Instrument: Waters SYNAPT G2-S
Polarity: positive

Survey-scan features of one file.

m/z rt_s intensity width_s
393.297 641 2.6e4 16
413.266 641 1.2e4 16
429.239 641 6.9e3 16
441.296 669 4.3e3 21
457.270 669 3.7e3 25
215.125 682 3.9e3 245
610.182 738 1.4e4 12
631.111 738 3.6e3 16
229.141 762 5.2e3 245
684.201 762 4.4e3 16
273.167 762 3.4e3 245
685.202 762 3.2e3 20
553.367 766 2.5e4 15
537.393 766 2.3e4 15
217.105 766 7.0e3 245
701.407 773 4.9e3 12
685.433 773 4.7e3 15
102.128 790 3.7e3 17
242.925 794 1.4e4 15
378.899 794 7.1e3 15
362.925 794 6.9e3 15
446.887 794 6.2e3 15
258.899 794 6.1e3 15
103.956 794 4.5e3 149
394.873 794 4.0e3 15
462.860 794 3.7e3 15
122.925 794 3.6e3 15
128.144 794 3.5e3 20
582.861 794 3.4e3 15
514.873 794 3.3e3 15
106.951 794 3.1e3 20
226.951 798 1.6e4 15
230.140 798 8.2e3 20
430.913 798 7.5e3 15
158.964 798 6.7e3 20
566.887 798 3.6e3 12
702.860 798 3.5e3 12
786.822 798 3.4e3 12
650.848 798 3.2e3 12
194.118 798 3.1e3 20
124.087 802 3.2e4 15
118.087 802 1.4e4 15
140.069 802 8.0e3 28
125.083 802 4.1e3 248
139.988 806 2.0e4 13
100.957 806 1.2e4 25
141.984 806 8.3e3 13
115.964 806 8.1e3 16
124.965 806 6.0e3 13
182.962 806 3.6e3 13
137.965 806 3.5e3 21
117.960 806 3.0e3 16
131.930 810 5.9e3 12
101.950 810 4.3e3 13
184.885 810 4.2e3 12
133.929 810 3.4e3 13
156.890 810 3.0e3 12
141.959 815 5.3e3 44
113.964 818 2.4e4 44
137.988 830 1.8e4 47
